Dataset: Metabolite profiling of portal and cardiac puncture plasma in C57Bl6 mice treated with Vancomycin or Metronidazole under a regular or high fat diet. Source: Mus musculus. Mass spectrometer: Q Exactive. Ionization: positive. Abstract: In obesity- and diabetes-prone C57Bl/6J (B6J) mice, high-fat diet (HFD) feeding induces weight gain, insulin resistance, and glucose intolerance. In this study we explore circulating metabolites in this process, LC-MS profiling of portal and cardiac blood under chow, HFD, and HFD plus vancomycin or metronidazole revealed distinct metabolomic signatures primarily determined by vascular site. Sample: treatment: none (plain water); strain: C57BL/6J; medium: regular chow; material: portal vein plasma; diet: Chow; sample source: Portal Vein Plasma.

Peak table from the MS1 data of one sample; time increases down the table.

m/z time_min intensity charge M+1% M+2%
72.080 0.35 2.4e5 - - -
203.051 0.35 2.3e5 - - -
75.099 0.35 3.0e6 - - -
186.195 0.35 5.0e5 1 9 -
184.180 0.35 4.2e5 1 10 -
168.157 0.35 3.6e5 - - -
188.211 0.35 3.3e5 - - -
187.216 0.35 3.1e5 - - -
104.106 0.35 2.2e5 - - -
144.137 0.36 1.8e6 1 9 -
199.216 0.36 1.8e6 1 11 8
171.184 0.36 1.8e6 1 10 -
242.257 0.36 1.5e6 1 11 -
240.242 0.36 1.4e6 1 14 -
141.138 0.36 1.1e6 1 9 -
117.138 0.36 8.3e5 1 6 -
111.091 0.36 8.3e5 - - -
118.122 0.36 6.9e5 1 8 -
212.211 0.36 4.8e5 1 22 -
216.242 0.36 3.5e5 - - -
130.158 0.36 3.5e5 - - -
87.091 0.36 3.4e5 - - -
116.106 0.36 3.3e5 - - -
156.149 0.36 2.8e5 - - -
157.169 0.36 2.8e5 - - -
212.073 0.36 2.7e5 - - -
102.131 0.36 2.4e5 - - -
244.273 0.36 2.2e5 - - -
328.230 0.36 2.1e5 1 11 -
90.091 0.36 1.9e5 - - -
146.153 0.36 1.9e5 - - -
187.179 0.36 1.8e5 - - -
113.107 0.36 1.8e5 - - -
88.075 0.36 3.2e5 - - -
101.119 0.36 3.2e5 - - -
284.204 0.37 6.2e5 - - -
74.098 0.37 3.7e5 - - -
240.179 0.37 1.1e6 1 12 -
79.021 0.39 7.6e5 - - -
163.132 0.39 1.0e6 1 10 -
114.091 0.39 2.7e5 - - -
135.101 0.40 4.1e5 - - -
196.153 0.41 6.1e5 - - -
296.043 0.42 6.3e5 - - -
184.984 0.42 5.8e5 - - -
186.980 0.42 2.3e5 - - -
135.101 0.43 3.6e5 - - -
144.981 0.44 5.2e5 1 8 81
86.096 0.44 3.3e5 - - -
163.132 0.49 9.5e5 - - -
100.075 0.49 2.2e5 1 8 -
135.101 0.51 3.5e5 - - -
163.132 0.53 9.5e5 - - -
171.148 0.53 5.8e5 - - -
100.075 0.55 2.3e5 - - -
171.148 0.56 5.7e5 - - -
102.127 0.61 1.3e6 - - -
130.060 0.63 3.2e5 - - -
100.075 0.65 2.2e5 - - -
171.148 0.65 6.5e5 - - -
100.111 0.67 2.2e5 - - -
130.060 0.67 3.7e5 - - -
144.981 0.69 3.4e5 - - -
171.148 0.70 5.9e5 - - -
135.101 0.71 3.2e5 - - -
130.060 0.73 4.2e5 - - -
171.148 0.74 5.9e5 - - -
130.060 0.76 4.3e5 - - -
130.060 0.78 4.5e5 - - -
171.148 0.79 6.1e5 - - -
79.021 0.81 7.9e5 1 3 -
135.101 0.81 2.9e5 - - -
74.096 0.81 1.5e6 - - -
130.060 0.82 4.2e5 - - -
171.148 0.83 6.1e5 - - -
173.077 0.86 3.1e5 - - -
85.039 0.86 2.2e5 - - -
130.060 0.87 4.7e5 - - -
223.987 0.87 4.5e5 - - -
100.075 0.89 2.2e5 - - -
173.077 0.90 3.3e5 - - -
74.096 0.92 1.0e6 - - -
171.148 0.92 6.2e5 - - -
130.060 0.94 5.0e5 - - -
163.132 0.94 8.8e5 - - -
177.038 0.97 3.7e5 1 6 -
194.065 0.98 2.9e5 1 8 -
130.060 0.98 5.2e5 - - -
148.038 0.98 2.0e5 1 10 -
255.063 0.98 6.4e5 1 16 -
271.058 0.98 2.7e5 1 16 -
166.049 0.98 2.4e5 1 10 -
266.031 1.00 2.9e5 1 10 -
259.094 1.00 2.1e5 1 23 -
340.082 1.01 7.3e5 1 15 5
171.148 1.01 6.4e5 - - -
243.100 1.01 8.5e5 1 16 -
323.056 1.01 3.8e5 1 18 5
154.049 1.02 3.9e5 - - -
236.021 1.02 2.9e5 - - -
223.073 1.02 2.4e5 1 9 -
136.038 1.02 1.9e5 1 10 -
269.007 1.03 5.4e5 1 11 -
281.078 1.03 4.9e5 1 10 -
280.046 1.03 2.7e5 1 10 -
184.096 1.03 1.8e5 - - -
163.132 1.05 8.9e5 - - -
250.036 1.06 1.5e6 1 9 4
133.051 1.06 4.0e5 1 16 5
79.021 1.07 5.9e5 - - -
265.095 1.07 1.9e5 1 17 -
250.986 1.08 1.3e6 - - -
74.096 1.08 7.8e5 - - -
202.052 1.09 3.6e5 1 11 -
202.016 1.09 3.1e5 - - -
288.015 1.09 3.5e5 - - -
299.034 1.09 2.8e5 1 10 10
282.008 1.10 9.7e5 1 8 9
369.349 1.10 5.9e5 1 29 4
168.122 1.10 4.6e5 1 8 5
122.059 1.10 3.5e5 - - -
242.010 1.10 2.1e5 - - -
162.054 1.11 8.2e5 1 10 -
151.096 1.13 2.0e6 - - -
74.096 1.16 8.4e5 - - -
130.060 1.17 5.1e5 1 6 -
364.339 1.19 3.4e5 1 21 -
336.308 1.19 1.9e5 1 19 -
473.954 1.19 2.8e5 - - -
144.981 1.19 2.3e5 - - -
416.265 1.19 2.0e5 1 26 -
135.101 1.20 2.9e5 - - -
519.012 1.20 2.7e5 1 5 -
241.002 1.21 7.5e5 - - -
239.147 1.22 9.3e5 - - -
79.021 1.22 6.3e5 - - -
171.148 1.23 6.1e5 - - -
256.174 1.23 4.0e5 - - -
276.015 1.23 1.8e5 1 11 -
195.122 1.27 2.6e6 - - -
130.060 1.27 5.9e5 - - -
212.148 1.27 2.2e5 - - -
196.125 1.28 2.3e5 - - -
190.049 1.29 6.0e5 1 11 -
171.148 1.29 5.9e5 - - -
408.365 1.29 1.8e5 1 29 -
85.039 1.30 2.7e5 - - -
296.043 1.30 3.7e5 1 5 -
163.132 1.31 7.4e5 - - -
130.060 1.31 5.7e5 - - -
173.077 1.31 1.8e5 1 9 -
130.060 1.36 4.6e5 - - -
217.103 1.36 2.5e5 1 11 -
114.986 1.37 6.7e5 - - -
163.132 1.39 8.0e5 - - -
308.889 1.39 2.8e5 - - -
140.106 1.39 2.3e5 1 11 -
74.096 1.40 8.3e5 - - -
506.790 1.40 4.5e5 - - -
504.792 1.40 2.4e5 - - -
312.885 1.40 8.4e5 - - -
310.887 1.40 8.3e5 - - -
116.984 1.40 7.9e5 - - -
314.883 1.40 2.6e5 - - -
409.837 1.40 2.4e5 - - -
510.786 1.40 2.0e5 - - -
114.986 1.41 8.2e5 - - -
508.788 1.41 4.2e5 - - -
300.199 1.42 3.9e5 - - -
714.612 1.51 2.3e6 - - -
716.619 1.51 3.7e5 - - -
144.981 1.51 3.6e5 - - -
269.224 1.51 2.2e5 - - -
146.979 1.51 1.8e5 - - -
689.600 1.52 4.7e5 - - -
367.333 1.52 3.0e5 1 29 -
532.436 1.53 9.0e5 1 31 6
515.410 1.53 3.3e5 - - -
685.553 1.53 2.7e5 - - -
383.364 1.53 2.5e5 1 32 -
684.196 1.53 1.9e5 1 63 42
776.224 1.53 4.7e5 1 69 58
610.179 1.53 3.2e5 1 51 39
708.505 1.53 2.5e5 1 47 16
690.612 1.54 2.9e6 1 49 14
715.615 1.54 1.3e6 - - -
682.534 1.54 8.3e5 1 47 -
666.613 1.54 8.1e5 1 50 14
658.536 1.54 3.6e5 - - -
638.567 1.54 2.9e5 1 55 15
698.493 1.54 2.4e5 - - -
283.173 1.54 1.8e5 - - -
680.474 1.54 2.0e6 1 43 11
688.596 1.54 9.1e5 - - -
636.551 1.54 8.3e5 1 42 -
702.207 1.54 7.9e5 1 61 49
684.549 1.54 5.5e5 - - -
656.520 1.54 2.7e5 - - -
666.363 1.54 2.0e5 1 39 -
638.331 1.55 1.5e6 1 36 9
